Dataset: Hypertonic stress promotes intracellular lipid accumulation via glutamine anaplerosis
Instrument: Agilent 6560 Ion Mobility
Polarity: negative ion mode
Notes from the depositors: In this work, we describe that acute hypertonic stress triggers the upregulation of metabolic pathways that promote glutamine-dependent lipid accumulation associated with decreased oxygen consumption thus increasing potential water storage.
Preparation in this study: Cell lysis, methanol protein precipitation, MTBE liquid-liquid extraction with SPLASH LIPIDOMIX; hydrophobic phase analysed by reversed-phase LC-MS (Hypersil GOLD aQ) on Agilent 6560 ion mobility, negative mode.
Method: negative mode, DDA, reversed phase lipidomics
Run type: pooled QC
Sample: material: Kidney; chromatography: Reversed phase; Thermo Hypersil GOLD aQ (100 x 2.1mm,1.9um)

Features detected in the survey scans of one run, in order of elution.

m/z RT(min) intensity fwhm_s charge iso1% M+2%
323.0137 0.26 3.3e3 22 - - -
301.0047 0.65 3.4e3 8 - - -
226.9958 0.89 3.5e3 39 - - -
200.0563 1.10 6.7e3 8 - - -
129.9754 1.10 4.2e3 6 - - -
334.0771 1.12 8.4e3 6 - - -
181.9913 1.12 8.4e3 8 - - -
110.0247 1.12 7.3e3 8 - - -
319.0659 1.12 7.0e3 6 - - -
146.9660 1.12 5.5e3 7 - - -
350.0711 1.12 5.4e3 6 - - -
333.0311 1.12 5.1e3 5 - - -
311.0494 1.12 4.8e3 7 - - -
113.0606 1.12 4.4e3 15 - - -
151.0500 1.13 5.1e3 8 - - -
335.0646 1.13 4.3e3 6 - - -
248.0547 1.13 4.3e3 7 - - -
491.1598 1.13 4.3e3 7 - - -
493.1398 1.13 4.2e3 6 - - -
133.0152 1.13 4.1e3 8 - - -
198.0753 1.13 4.0e3 7 - - -
341.1154 1.13 3.9e3 7 - - -
383.1646 1.13 3.4e3 12 - - -
125.0353 1.15 5.7e3 8 - - -
130.0872 1.17 8.0e3 7 - - -
164.0389 1.17 7.4e3 6 - - -
232.0588 1.17 5.4e3 7 - - -
118.0511 1.17 5.2e3 5 - - -
271.0706 1.17 4.3e3 7 - - -
147.0451 1.18 7.5e3 7 - - -
172.1215 1.18 7.2e3 7 - - -
339.1004 1.20 5.7e3 9 - - -
357.1104 1.20 4.2e3 8 - - -
214.0483 1.20 4.2e3 8 - - -
186.1135 1.20 3.4e3 10 - - -
203.0343 1.21 5.7e3 5 - - -
227.0924 1.21 4.1e3 10 - - -
202.0395 1.21 3.7e3 5 - - -
427.1158 1.21 3.4e3 5 - - -
187.0977 1.23 8.7e3 10 1 14 -
214.1448 1.23 8.0e3 8 - - -
189.0574 1.24 4.5e3 10 - - -
165.0209 1.24 3.9e3 18 - - -
211.0975 1.26 8.5e3 10 - - -
171.0670 1.26 3.8e3 9 - - -
201.1132 1.26 3.7e3 7 - - -
186.0453 1.26 3.3e3 8 - - -
167.1074 1.28 6.4e3 11 - - -
215.1294 1.28 3.7e3 13 - - -
171.1026 1.28 3.5e3 12 - - -
369.2284 1.29 6.5e3 13 1 26 -
341.1612 1.29 6.1e3 9 1 32 -
313.1659 1.29 5.6e3 10 - - -
177.0553 1.29 4.3e3 13 - - -
279.1597 1.31 4.2e3 11 - - -
299.0234 1.31 3.3e3 12 - - -
229.1447 1.36 3.7e3 9 - - -
373.1876 1.37 4.3e3 10 - - -
420.2504 1.39 4.0e3 11 - - -
270.2072 1.39 3.6e3 8 - - -
295.1554 1.41 5.2e3 16 - - -
351.2173 1.41 4.7e3 14 1 31 -
271.2071 1.41 4.5e3 4 - - -
297.0461 1.41 4.0e3 7 - - -
283.1110 1.43 9.8e3 7 1 20 -
315.1379 1.43 7.8e3 8 - - -
315.1965 1.43 7.8e3 10 1 30 -
209.1545 1.43 6.2e3 10 - - -
373.0446 1.43 4.5e3 9 1 39 -
253.1441 1.43 4.3e3 7 - - -
223.0266 1.43 3.3e3 10 - - -
144.9917 1.46 3.9e3 26 - - -
267.1600 1.48 3.6e3 7 - - -
207.1385 1.49 7.9e3 9 1 16 -
239.1283 1.51 7.4e3 11 - - -
478.3019 1.51 7.1e3 16 - - -
297.1532 1.58 4.4e3 19 - - -
265.1477 1.61 3.5e3 22 - - -
176.9980 1.67 3.4e3 29 - - -
279.1962 1.71 7.7e3 18 - - -
146.9654 1.92 4.9e3 43 - - -
174.9558 2.01 3.8e3 28 - - -
130.9658 2.06 3.8e3 25 - - -
478.3019 3.00 4.7e3 23 1 31 -
279.1963 3.08 3.9e3 23 - - -
383.0127 3.10 4.4e3 22 - - -
259.0005 3.13 3.7e3 52 - - -
341.0043 3.15 4.6e3 53 - - -
307.0012 3.15 3.9e3 41 - - -
358.9970 3.15 3.4e3 19 - - -
262.9947 3.20 3.4e3 17 - - -
465.0162 3.22 3.4e3 45 - - -
363.0056 3.23 4.2e3 33 - - -
423.0077 3.23 3.7e3 32 - - -
319.0016 3.25 3.4e3 51 - - -
433.0124 3.27 3.6e3 43 - - -
351.0075 3.27 3.5e3 30 - - -
373.0095 3.31 3.7e3 51 - - -
437.0187 3.33 3.5e3 20 - - -
487.0195 3.33 3.4e3 23 - - -
357.0041 3.35 3.7e3 20 - - -
298.9929 3.35 3.5e3 9 - - -
469.0188 3.36 3.4e3 37 - - -
573.0250 3.36 3.3e3 12 - - -
391.0035 3.38 3.6e3 30 - - -
487.0149 3.38 3.6e3 18 - - -
369.0029 3.38 3.3e3 18 - - -
339.0060 3.38 3.3e3 29 - - -
265.1480 3.40 9.4e3 17 1 13 -
355.0129 3.40 3.5e3 9 - - -
455.0140 3.42 3.8e3 38 - - -
405.0155 3.42 3.6e3 48 - - -
499.0134 3.43 3.4e3 15 - - -
243.1602 3.47 3.6e3 17 - - -
401.0070 3.47 3.4e3 47 - - -
535.0171 3.48 3.6e3 26 - - -
519.0195 3.48 3.4e3 22 - - -
397.0122 3.48 3.3e3 26 - - -
389.0060 3.50 3.3e3 42 - - -
517.0166 3.50 3.3e3 26 - - -
651.0328 3.53 3.4e3 22 - - -
495.0163 3.53 3.3e3 30 - - -
492.3175 3.55 3.8e3 14 - - -
353.0047 3.58 3.3e3 9 - - -
295.2276 3.65 5.0e3 23 1 30 -
257.1757 3.65 3.8e3 11 - - -
309.1736 3.67 3.5e3 16 - - -
586.3151 3.68 3.7e3 16 - - -
343.2274 3.68 3.7e3 22 - - -
504.3182 3.80 9.2e3 13 1 27 -
271.1906 3.83 4.3e3 8 - - -
959.5972 3.86 5.1e3 15 - - -
620.2926 3.86 4.5e3 22 - - -
562.3156 3.88 3.7e3 25 1 38 -
194.9889 3.88 3.5e3 29 - - -
421.2266 3.88 7.0e3 14 1 24 -
497.3083 3.91 8.4e3 18 - - -
161.0457 3.92 5.4e3 16 - - -
291.0067 3.92 3.5e3 88 - - -
176.9978 3.92 3.4e3 30 - - -
498.3005 3.94 1.0e4 18 - - -
173.0453 3.94 5.7e3 21 - - -
145.0505 3.96 6.0e3 16 - - -
1382.9973 3.96 4.9e3 10 1 82 47
782.5732 3.97 5.0e3 14 1 41 -
481.2576 3.97 4.9e3 23 - - -
556.3293 3.97 3.6e3 15 1 48 -
973.6344 3.99 1.0e4 16 1 52 -
162.9824 3.99 3.5e3 17 - - -
528.2746 4.02 5.1e3 22 1 41 -
935.5981 4.02 3.7e3 15 1 67 -
1073.6646 4.04 4.7e3 14 - - -
452.2751 4.04 4.5e3 17 1 36 -
226.9956 4.04 3.6e3 29 - - -
144.9917 4.06 5.3e3 29 - - -
285.2065 4.06 4.7e3 8 - - -
475.2661 4.07 4.3e3 18 - - -
321.2430 4.09 4.1e3 48 - - -
265.1480 4.09 3.7e3 10 - - -
911.5970 4.10 8.5e3 17 1 60 23
1049.6643 4.10 5.2e3 16 1 64 -
788.5291 4.12 3.4e3 21 - - -
595.2889 4.14 9.7e3 21 - - -
578.3541 4.16 3.4e3 16 1 58 -
295.2277 4.19 7.2e3 18 - - -
616.3275 4.23 6.0e3 18 1 38 -
297.2434 4.23 5.4e3 25 - - -
596.2925 4.23 3.4e3 24 - - -
566.3115 4.24 4.7e3 13 - - -
389.2556 4.25 7.1e3 12 - - -
552.2733 4.25 4.5e3 11 - - -
1025.5623 4.27 6.1e3 11 1 71 -
993.5939 4.29 6.6e3 11 1 56 23
529.3064 4.30 3.8e3 23 - - -
347.2591 4.32 4.1e3 17 - - -
299.2219 4.35 3.5e3 10 - - -
528.2979 4.36 8.9e3 24 - - -
566.3352 4.40 3.3e3 16 - - -
568.2659 4.42 6.5e3 18 - - -
520.3484 4.43 1.1e4 13 1 29 -
1001.5631 4.43 8.9e3 15 1 55 23
503.2871 4.45 4.0e3 22 - - -
1027.5774 4.45 4.0e3 15 1 56 -
415.2711 4.45 3.5e3 16 - - -
409.2372 4.47 4.4e3 14 - - -
615.3496 4.48 7.3e3 25 - - -
504.3095 4.48 6.1e3 28 1 40 -
466.2941 4.48 3.6e3 14 - - -
571.2893 4.56 8.4e3 12 1 34 -
534.3277 4.56 4.7e3 17 - - -
269.2122 4.56 3.7e3 27 - - -
488.3219 4.60 5.9e3 15 - - -
488.2782 4.61 5.2e3 20 - - -
351.0066 4.65 3.4e3 25 - - -
552.3300 4.67 9.0e3 19 1 34 -
436.2827 4.71 3.4e3 12 - - -
417.2105 4.75 9.5e3 22 - - -
650.4038 4.78 5.4e3 11 1 34 -
464.2788 4.81 4.5e3 24 1 44 -
550.3505 4.92 3.6e3 19 1 42 -
608.3193 4.93 4.6e3 16 - - -
512.3363 4.95 5.4e3 11 - - -
488.3595 4.95 3.5e3 12 1 39 -
623.3208 4.96 7.7e3 34 - - -
997.6258 5.00 4.9e3 12 1 64 -
1023.6404 5.00 4.7e3 22 - - -
557.3219 5.01 4.5e3 14 1 40 -
947.6090 5.03 4.2e3 12 1 51 -
1063.6837 5.05 4.6e3 13 1 26 -
973.6254 5.06 8.2e3 18 - - -
530.3194 5.08 5.8e3 39 - - -
423.3840 5.10 3.5e3 20 1 34 -
594.3417 5.13 1.0e4 15 - - -
1056.7002 5.13 4.2e3 15 1 57 -
617.3654 5.15 4.8e3 25 - - -
980.6697 5.17 1.0e4 10 1 53 21
1030.6856 5.17 5.1e3 15 1 55 26
974.6281 5.17 5.1e3 18 - - -
1093.7304 5.17 3.9e3 9 - - -
538.3504 5.17 3.4e3 15 - - -
641.3775 5.18 4.7e3 16 1 44 -
590.3771 5.18 3.4e3 10 1 49 -
512.3625 5.20 6.2e3 13 - - -
1100.7755 5.20 4.7e3 11 - - -
1623.1264 5.20 3.8e3 10 1 96 48
535.3056 5.21 3.7e3 31 - - -
508.3330 5.23 5.8e3 24 - - -
634.3353 5.23 3.9e3 25 1 44 -
1013.7285 5.26 8.2e3 15 1 60 22
1049.6561 5.26 3.7e3 18 1 58 -
664.4188 5.28 6.1e3 12 1 50 -
971.6807 5.35 4.0e3 10 1 56 -
553.3268 5.35 3.4e3 11 - - -
957.5994 5.36 9.9e3 7 1 54 -
271.2280 5.36 5.5e3 13 - - -
546.2818 5.40 3.7e3 17 - - -
487.3101 5.43 4.5e3 9 - - -
959.6462 5.45 7.8e3 10 1 60 16
417.2857 5.48 1.0e4 15 - - -
418.2961 5.48 3.4e3 21 - - -
713.3518 5.49 4.8e3 12 1 42 -
532.3438 5.49 3.6e3 16 - - -
516.3104 5.51 7.1e3 20 - - -
1005.6872 5.51 3.8e3 10 - - -
543.3402 5.58 3.8e3 15 - - -
297.2433 5.59 6.0e3 16 1 21 -
917.6353 5.61 9.6e3 11 1 54 -
1080.6730 5.61 4.3e3 11 1 50 -
919.6492 5.62 5.5e3 13 1 44 -
491.3232 5.62 5.1e3 18 - - -
1033.7173 5.64 4.7e3 13 1 56 -
694.4297 5.67 5.6e3 20 1 39 -
600.3846 5.69 7.2e3 11 1 29 -
943.6504 5.69 5.5e3 10 1 55 -
875.5870 5.70 4.2e3 9 1 54 -
945.6655 5.75 7.0e3 11 1 61 -
1059.7350 5.75 3.4e3 11 1 62 -
466.2947 5.77 6.6e3 9 1 34 -
435.2877 5.80 4.2e3 17 - - -
517.3366 5.80 4.1e3 17 - - -
580.3618 5.82 7.0e3 16 - - -
512.3316 5.82 4.7e3 12 - - -
453.3944 5.84 3.7e3 38 - - -
239.0596 5.87 5.0e3 10 - - -
520.3854 5.87 4.0e3 12 - - -
625.3363 5.87 4.0e3 15 - - -
511.3043 5.89 9.7e3 15 - - -
229.1962 5.91 3.6e3 12 - - -
623.4161 5.93 5.6e3 13 1 57 -
227.2017 5.93 4.4e3 13 - - -
449.3122 5.93 3.5e3 14 - - -
532.3258 5.93 3.4e3 14 - - -
618.3778 6.00 7.2e3 26 1 41 -
537.3203 6.07 8.4e3 18 - - -
352.1952 6.10 3.3e3 12 - - -
477.3440 6.14 3.4e3 13 - - -
475.3273 6.16 4.8e3 13 - - -
371.2197 6.17 3.3e3 15 - - -
383.0129 6.20 3.3e3 19 - - -
540.3662 6.24 8.1e3 11 - - -
585.3518 6.25 4.5e3 14 1 44 -
259.2433 6.27 1.0e4 12 - - -
636.3500 6.27 5.5e3 15 - - -
474.2864 6.27 4.3e3 38 - - -
381.3372 6.27 4.1e3 10 - - -
459.3227 6.30 5.2e3 14 1 50 -
450.2988 6.30 3.7e3 21 - - -
549.3641 6.37 5.1e3 12 - - -
452.3145 6.39 4.0e3 10 - - -
1029.6877 6.44 6.5e3 10 1 50 -
534.3555 6.44 5.8e3 15 1 48 -
548.2971 6.45 7.6e3 13 1 38 -
485.3403 6.45 6.0e3 12 1 32 -
678.3992 6.49 4.3e3 21 1 61 -
692.4501 6.52 4.9e3 12 - - -
719.5640 6.54 7.9e3 11 1 47 -
291.2329 6.55 7.2e3 11 - - -
411.3474 6.55 3.4e3 9 - - -
354.3012 6.59 6.5e3 12 - - -
351.0072 6.64 3.5e3 66 - - -
319.0015 6.66 3.4e3 14 - - -
299.2590 6.69 4.1e3 13 - - -
291.0060 6.69 3.6e3 60 - - -
650.4030 6.71 3.5e3 11 1 53 -
445.3170 6.75 5.0e3 11 1 35 -
433.0107 6.77 3.5e3 40 - - -
402.3014 6.78 4.0e3 9 - - -
267.2328 6.83 4.3e3 13 - - -
373.0101 6.88 3.6e3 44 - - -
323.0107 6.90 3.4e3 90 - - -
291.0059 6.95 3.7e3 61 - - -
437.3032 6.97 4.6e3 14 1 40 -
226.9965 6.97 3.5e3 24 - - -
405.0173 6.97 3.3e3 37 - - -
722.4609 6.98 3.7e3 16 - - -
582.3772 6.98 3.4e3 12 1 37 -
341.0051 7.00 4.4e3 73 - - -
259.0014 7.00 3.6e3 40 - - -
423.0096 7.07 3.4e3 17 - - -
580.3983 7.10 4.3e3 12 1 42 -
146.9659 7.12 3.4e3 11 - - -
313.0787 7.14 5.2e3 11 - - -
165.0408 7.15 4.1e3 10 - - -
433.0114 7.17 4.0e3 11 - - -
173.0453 7.22 4.8e3 34 - - -
638.5760 7.25 3.5e3 10 - - -
319.0010 7.27 3.8e3 12 - - -
273.1337 7.27 3.5e3 34 - - -
231.0870 7.29 4.6e3 28 - - -
394.3328 7.30 7.2e3 10 - - -
425.3631 7.30 3.4e3 24 - - -
767.0466 7.30 3.3e3 84 - - -
617.0317 7.32 3.5e3 46 - - -
665.5900 7.32 4.7e3 7 1 48 -
359.1699 7.32 3.4e3 29 - - -
467.3726 7.32 3.4e3 23 - - -
165.0191 7.34 8.1e3 26 - - -
139.0067 7.34 4.7e3 29 - - -
477.3429 7.34 4.6e3 9 - - -
327.2532 7.34 3.4e3 32 - - -
463.2993 7.34 3.4e3 9 - - -
139.0766 7.34 3.3e3 9 - - -
293.2487 7.35 3.8e3 11 - - -
373.0109 7.35 3.4e3 26 - - -
329.1607 7.37 4.0e3 26 - - -
411.3473 7.41 4.0e3 27 - - -
691.6055 7.44 5.9e3 10 1 58 -
439.3778 7.44 3.8e3 25 - - -
509.4205 7.44 3.4e3 32 - - -
301.1279 7.47 3.3e3 29 - - -
421.1884 7.49 3.7e3 125 - - -
185.0813 7.50 4.3e3 23 - - -
341.1840 7.50 4.0e3 14 - - -
417.2123 7.50 3.9e3 22 - - -
313.2377 7.50 3.8e3 24 - - -
245.1025 7.50 3.7e3 28 - - -
327.1741 7.50 3.6e3 6 - - -
129.0554 7.50 3.5e3 23 - - -
627.0299 7.50 3.5e3 56 - - -
333.0151 7.50 3.4e3 7 - - -
505.2650 7.50 3.4e3 24 - - -
445.0173 7.50 3.4e3 19 - - -
461.2377 7.50 3.3e3 28 - - -
371.2065 7.50 3.3e3 13 - - -
297.1529 7.52 7.7e3 11 - - -
299.2592 7.52 6.7e3 11 - - -
788.5435 7.52 6.3e3 21 - - -
459.2289 7.52 5.9e3 25 - - -
445.2426 7.52 4.4e3 12 - - -
453.3944 7.52 4.3e3 24 - - -
299.1496 7.52 4.2e3 22 - - -
345.1553 7.52 3.9e3 29 - - -
341.2322 7.52 3.8e3 23 - - -
487.2525 7.52 3.5e3 16 - - -
467.4094 7.52 3.4e3 21 - - -
666.5098 7.54 7.7e3 10 - - -
551.3795 7.54 6.3e3 10 - - -
339.1987 7.54 5.8e3 11 - - -
481.4249 7.54 5.0e3 21 - - -
994.5890 7.54 4.8e3 10 1 68 -
293.1777 7.54 4.4e3 22 - - -
373.1857 7.54 4.3e3 25 - - -
445.2072 7.54 3.5e3 20 - - -
403.1960 7.54 3.4e3 25 - - -
475.2558 7.54 3.3e3 23 - - -
286.9936 7.54 3.3e3 17 - - -
113.0606 7.55 1.0e4 26 - - -
667.5151 7.55 5.7e3 10 - - -
326.1881 7.55 5.5e3 21 - - -
475.2886 7.55 4.4e3 26 - - -
669.4575 7.55 4.3e3 11 - - -
155.0711 7.55 4.1e3 24 - - -
355.2850 7.55 4.1e3 13 - - -
351.0094 7.55 3.9e3 25 - - -
349.2362 7.55 3.9e3 12 - - -
415.2328 7.55 3.8e3 27 - - -
369.3009 7.55 3.6e3 19 - - -
111.0450 7.55 3.6e3 29 - - -
474.2861 7.57 8.5e3 24 - - -
265.1480 7.57 7.5e3 23 - - -
